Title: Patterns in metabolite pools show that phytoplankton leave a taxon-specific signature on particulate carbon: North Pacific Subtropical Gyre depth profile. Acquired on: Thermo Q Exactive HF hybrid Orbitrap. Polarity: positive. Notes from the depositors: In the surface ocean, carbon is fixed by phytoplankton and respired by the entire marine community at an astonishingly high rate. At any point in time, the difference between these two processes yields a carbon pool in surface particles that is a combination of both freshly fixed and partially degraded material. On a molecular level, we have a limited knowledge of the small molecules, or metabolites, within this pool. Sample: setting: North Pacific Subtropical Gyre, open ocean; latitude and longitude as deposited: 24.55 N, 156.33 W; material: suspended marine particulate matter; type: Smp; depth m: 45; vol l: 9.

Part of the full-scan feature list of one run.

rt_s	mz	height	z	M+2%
46	142.035	2.4e5	-	-
46	338.797	2.4e5	-	-
46	318.792	2.2e5	-	-
46	143.118	2.1e5	-	-
46	246.853	2.0e5	-	-
46	142.134	1.8e5	-	-
46	438.729	1.7e5	-	-
46	486.719	1.6e5	-	-
46	394.819	1.6e5	-	-
46	302.814	6.2e5	-	-
46	130.050	5.0e5	-	-
46	174.014	4.8e5	-	-
46	239.051	3.5e5	-	-
46	181.072	3.4e5	-	-
46	142.054	3.2e5	-	-
46	218.139	2.9e5	-	-
46	268.872	2.8e5	-	-
46	148.097	2.8e5	-	-
46	213.124	2.7e5	-	-
46	248.953	2.5e5	-	-
46	418.731	2.5e5	-	-
46	155.067	2.3e5	-	-
46	336.860	2.3e5	-	-
46	420.729	2.2e5	-	-
46	358.776	2.2e5	-	-
46	290.848	2.2e5	-	-
46	223.064	1.9e5	-	-
46	219.892	1.9e5	-	-
46	159.113	1.9e5	-	-
46	321.846	1.7e5	-	-
46	173.916	1.7e5	-	-
46	376.733	1.6e5	-	-
46	283.885	1.6e5	-	-
46	476.690	1.5e5	-	-
47	372.739	5.5e5	-	-
47	189.124	5.3e5	-	-
47	215.897	4.1e5	-	-
47	294.782	4.0e5	-	-
47	273.856	3.0e5	-	-
47	158.081	2.8e5	-	-
47	114.040	2.2e5	-	-
47	348.747	2.0e5	-	-
47	126.042	1.8e5	-	-
47	308.763	1.6e5	-	-
47	213.036	1.5e5	-	-
47	291.831	1.5e5	-	-
47	177.946	1.3e5	-	-
47	292.785	5.3e5	-	-
47	152.141	5.0e5	-	-
47	217.894	4.3e5	-	-
47	275.853	3.8e5	-	-
47	352.741	3.8e5	-	-
47	147.113	3.6e5	-	-
47	131.118	3.4e5	-	-
47	148.043	3.1e5	-	-
47	290.788	3.1e5	-	-
47	234.827	2.9e5	-	-
47	340.794	2.6e5	-	-
47	410.700	2.4e5	-	-
47	101.108	2.1e5	-	-
47	191.054	2.0e5	-	-
47	231.875	2.0e5	-	-
47	304.914	1.7e5	-	-
47	190.108	1.6e5	-	-
47	478.688	1.6e5	-	-
47	174.871	1.5e5	-	-
47	192.882	1.3e5	-	-
47	140.118	1.3e5	-	-
47	338.778	1.3e5	-	-
47	260.936	4.3e5	-	-
47	350.744	4.2e5	-	-
47	145.097	2.7e5	-	-
47	219.134	2.2e5	-	-
47	153.077	2.1e5	-	-
47	408.703	2.0e5	-	-
47	232.830	2.0e5	-	-
47	296.780	1.8e5	-	-
47	157.939	1.7e5	-	-
47	236.824	1.7e5	-	-
47	536.646	1.3e5	-	-
47	306.766	1.3e5	-	-
47	310.760	1.2e5	-	-
48	114.559	5.4e5	-	-
48	94.544	3.7e5	-	-
48	95.546	3.6e5	-	-
48	111.559	3.5e5	-	-
48	180.575	2.9e5	-	-
48	166.053	2.6e5	-	-
48	260.197	2.1e5	-	-
48	116.082	1.9e5	-	-
48	204.123	6.0e5	-	-
48	262.050	5.9e5	-	-
48	102.022	5.7e5	-	-
48	156.984	5.1e5	-	-
48	298.097	4.4e5	-	-
48	101.026	4.2e5	-	-
48	91.045	3.6e5	-	-
48	198.011	3.4e5	-	-
48	357.166	3.3e5	-	-
48	262.933	3.0e5	-	-
48	177.058	1.7e5	-	-
48	176.554	1.5e5	-	-
48	200.008	1.3e5	-	-
48	176.033	6.5e5	-	-
48	237.032	5.3e5	-	-
48	399.145	5.2e5	-	-
48	226.550	5.2e5	-	-
48	183.034	4.8e5	-	-
48	166.087	4.7e5	-	-
48	392.035	4.5e5	-	-
48	247.129	4.4e5	-	-
48	198.965	4.3e5	-	-
48	200.076	3.6e5	-	-
48	200.962	3.4e5	-	-
48	208.530	3.4e5	-	-
48	127.073	3.2e5	-	-
48	454.979	3.0e5	-	-
48	156.113	2.5e5	-	-
48	100.113	2.3e5	-	-
48	178.030	2.3e5	-	-
48	245.959	2.3e5	-	-
48	138.103	1.9e5	-	-
48	347.121	1.8e5	-	-
48	126.067	1.8e5	-	-
48	354.738	1.7e5	-	-
48	176.868	1.7e5	-	-
48	116.107	1.6e5	-	-
48	233.968	1.6e5	-	-
48	154.098	1.5e5	-	-
48	172.108	1.3e5	-	-
48	250.804	1.3e5	-	-
48	260.161	1.2e5	-	-
48	158.093	1.2e5	-	-
48	216.518	1.1e5	-	-
49	163.045	5.4e5	-	-
49	244.093	4.9e5	-	-
49	145.109	4.8e5	-	-
49	136.062	4.4e5	-	-
49	136.001	4.3e5	-	-
49	145.035	4.3e5	-	-
49	105.004	4.0e5	-	-
49	127.087	3.6e5	-	-
49	130.087	3.3e5	-	-
49	120.981	3.0e5	-	-
49	165.051	2.9e5	-	-
49	421.031	2.6e5	-	-
49	98.061	2.4e5	-	-
49	215.089	2.4e5	-	-
49	443.013	2.3e5	-	-
49	123.055	2.2e5	-	-
49	277.850	2.0e5	-	-
49	128.082	1.9e5	-	-
49	174.995	1.8e5	-	-
49	162.008	1.8e5	-	-
49	137.998	1.7e5	-	-
49	194.879	1.6e5	-	-
49	266.075	1.5e5	-	-
49	119.988	9.6e4	-	-
49	202.033	6.3e5	-	-
49	243.059	4.2e5	-	-
49	191.034	3.7e5	-	-
49	224.982	3.6e5	-	-
49	304.922	3.0e5	-	-
49	246.011	2.2e5	-	-
49	306.920	2.0e5	-	-
49	260.946	2.0e5	-	-
49	174.113	1.2e5	-	-
49	246.964	6.7e5	-	-
49	244.014	5.1e5	-	-
49	228.036	5.1e5	-	-
49	184.980	4.8e5	-	-
49	162.998	4.1e5	-	-
49	200.041	3.3e5	-	-
49	209.045	3.2e5	-	-
49	229.079	2.6e5	-	-
49	254.043	2.5e5	-	-
49	198.008	2.5e5	-	-
49	169.978	2.2e5	-	-
49	239.034	2.1e5	-	-
49	242.939	2.0e5	-	-
49	248.961	1.9e5	-	-
49	171.993	1.8e5	-	-
49	300.036	1.7e5	-	-
49	220.957	1.5e5	-	-
49	282.928	1.4e5	-	-
49	154.014	1.3e5	-	-
49	341.995	1.2e5	-	-
49	339.997	1.2e5	-	-
49	150.103	1.1e5	-	-
49	180.895	1.1e5	-	-
50	180.062	1.5e5	-	-
50	95.061	8.7e4	-	-
50	140.082	4.7e5	-	-
50	139.098	1.4e5	-	-
50	270.870	1.2e5	-	-
50	346.889	9.8e4	-	-
50	193.090	9.4e4	-	-
50	396.816	9.0e4	-	-
50	175.913	8.6e4	-	-
50	141.066	4.4e5	-	-
50	167.549	9.0e4	-	-
51	96.045	4.3e5	-	-
51	112.087	1.9e5	-	-
51	194.118	8.7e4	-	-
51	185.041	8.7e4	-	-
51	286.942	8.2e4	-	-
51	109.077	2.0e5	-	-
51	186.113	1.6e5	-	-
51	201.124	1.6e5	-	-
51	175.949	1.5e5	-	-
51	244.024	1.3e5	-	-
51	297.933	9.8e4	-	-
51	338.778	7.8e4	-	-
51	420.729	7.6e4	-	-
51	142.901	7.5e4	-	-
51	252.837	7.4e4	-	-
51	412.697	6.5e4	-	-
51	174.527	1.6e5	-	-
51	266.016	1.1e5	-	-
51	236.998	1.1e5	-	-
51	166.046	1.1e5	-	-
51	162.002	1.1e5	-	-
51	245.936	1.0e5	-	-
51	267.918	1.0e5	-	-
51	338.960	9.6e4	-	-
51	354.089	9.3e4	-	-
51	288.851	8.9e4	-	-
51	328.828	8.4e4	-	-
51	370.802	8.0e4	-	-
51	102.075	6.8e4	-	-
51	103.087	6.7e5	-	-
51	119.082	5.3e5	-	-
51	251.940	4.2e5	-	-
51	114.067	3.2e5	-	-
51	142.098	3.1e5	-	-
51	278.901	2.8e5	-	-
51	229.958	2.7e5	-	-
51	115.051	2.2e5	-	-
51	167.129	1.2e5	-	-
51	203.139	1.1e5	-	-
51	218.920	9.7e4	-	-
51	170.093	9.3e4	-	-
51	211.003	9.2e4	-	-
51	144.077	8.5e4	-	-
51	152.118	8.5e4	-	-
51	161.092	8.2e4	-	-
51	290.867	8.1e4	-	-
51	166.054	8.1e4	-	-
51	297.926	6.9e4	-	-
52	129.066	4.9e5	-	-
52	222.656	9.2e4	-	-
52	111.021	9.0e4	-	-
52	158.964	8.7e4	-	-
52	398.753	8.3e4	-	-
52	163.019	7.8e4	-	-
52	239.967	7.8e4	-	-
52	232.908	7.6e4	-	-
52	300.877	6.6e4	-	-
52	151.020	6.5e4	-	-
52	142.123	6.4e4	-	-
52	185.978	6.1e4	-	-
52	215.016	1.9e5	-	-
52	206.139	1.5e5	-	-
52	298.880	9.7e4	-	-
52	168.102	9.2e4	-	-
52	226.992	8.1e4	-	-
52	128.071	7.9e4	-	-
52	237.021	7.8e4	-	-
52	235.170	7.6e4	-	-
52	217.007	6.9e4	-	-
52	116.017	6.9e4	-	-
52	369.051	2.9e5	-	-
52	391.033	1.9e5	-	-
53	137.998	1.1e5	-	-
53	413.015	9.9e4	-	-
53	150.028	7.7e4	-	-
53	223.940	6.7e4	-	-
53	142.035	6.7e4	-	-
53	233.939	6.2e4	-	-
53	111.012	6.0e4	-	-
53	200.038	5.4e4	-	-
53	152.071	5.8e5	-	-
53	144.605	1.5e5	-	-
53	174.025	1.2e5	-	-
53	139.075	1.1e5	-	-
53	175.119	9.8e4	-	-
53	113.024	9.6e4	-	-
53	270.929	8.7e4	-	-
53	214.907	7.8e4	-	-
53	195.025	3.8e5	-	-
53	156.949	3.1e5	-	-
53	123.055	1.6e5	-	-
53	109.102	1.3e5	-	-
53	272.866	6.9e4	-	-
53	279.159	6.3e4	-	-
54	212.074	4.2e5	-	-
54	105.004	3.4e5	-	-
54	219.048	3.2e5	-	-
54	150.078	2.8e5	-	-
54	182.136	2.2e5	-	-
54	134.967	2.1e5	-	-
54	125.096	1.1e5	-	-
54	111.117	8.8e4	-	-
54	123.014	8.4e4	-	-
54	111.081	7.5e4	-	-
54	249.185	7.1e4	-	-
54	248.051	6.8e4	-	-
54	172.088	5.7e5	-	-
54	332.076	4.8e5	-	-
54	228.098	4.2e5	-	-
54	307.084	4.0e5	-	-
54	189.074	3.5e5	-	-
54	154.077	3.4e5	-	-
54	172.133	3.2e5	-	-
54	101.004	2.6e5	-	-
54	250.080	2.0e5	-	-
54	199.170	1.9e5	-	-
54	156.014	1.5e5	-	-
54	143.107	9.3e4	-	-
54	161.096	8.7e4	-	-
54	143.070	7.3e4	-	-
54	244.130	6.3e5	-	-
54	204.079	4.7e5	-	-
54	130.050	3.2e5	-	-
54	348.071	2.4e5	-	-
54	182.118	2.0e5	-	-
54	208.635	1.7e5	-	-
54	370.053	1.4e5	-	-
54	112.539	1.1e5	-	-
54	144.138	8.5e4	-	-
54	123.117	6.9e4	-	-
55	183.077	3.9e5	-	-
55	182.068	2.9e5	-	-
55	110.061	2.4e5	-	-
55	180.137	2.3e5	-	-
55	126.067	2.3e5	-	-
55	184.133	2.2e5	-	-
55	221.084	1.8e5	-	-
55	180.124	1.6e5	-	-
55	260.197	1.1e5	-	-
55	188.121	9.1e4	-	-
55	195.129	7.9e4	-	-
55	137.059	2.0e5	-	-
55	204.160	1.5e5	-	-
55	134.082	9.4e4	-	-
55	218.139	7.4e4	-	-
55	288.203	2.5e5	-	-
55	116.053	1.9e5	-	-
56	231.084	6.1e5	-	-
56	325.089	3.6e5	-	-
56	189.005	2.0e5	-	-
56	186.055	1.6e5	-	-
56	238.042	1.3e5	-	-
56	199.058	1.2e5	-	-
56	191.034	1.1e5	-	-
56	246.964	9.0e4	-	-
56	196.155	4.2e5	-	-
56	169.036	3.9e5	-	-
56	227.082	3.7e5	-	-
56	220.032	3.5e5	-	-
56	166.073	3.3e5	-	-
56	190.013	3.2e5	-	-
56	261.058	3.1e5	-	-
56	189.053	3.0e5	-	-
56	107.550	2.9e5	-	-
56	232.061	2.7e5	-	-
56	177.051	2.1e5	-	-
56	219.072	2.0e5	-	-
56	154.072	1.9e5	-	-
56	231.998	1.9e5	-	-
56	303.106	1.8e5	-	-
56	135.030	1.8e5	-	-
56	110.035	1.6e5	-	-
56	168.123	1.6e5	-	-
56	228.036	1.6e5	-	-
56	223.057	1.5e5	-	-
56	167.023	1.4e5	-	-
56	267.962	1.4e5	-	-
56	260.161	1.3e5	-	-
56	236.009	1.3e5	-	-
56	347.915	1.2e5	-	-
56	211.070	1.2e5	-	-
56	269.959	1.1e5	-	-
56	198.063	1.1e5	-	-
56	349.912	1.0e5	-	-
56	224.078	3.8e5	-	-
56	141.114	6.6e4	-	-
56	241.155	5.8e4	-	-
57	264.048	9.1e4	-	-
57	324.809	7.9e4	-	-
57	95.546	2.0e5	-	-
57	187.058	1.2e5	-	-
57	256.176	1.0e5	-	-
57	114.559	3.3e5	-	-
57	228.924	2.0e5	-	-
57	304.914	1.1e5	-	-
57	101.053	1.1e5	-	-
57	270.869	9.6e4	-	-
57	257.985	9.5e4	-	-
57	219.134	9.3e4	-	-
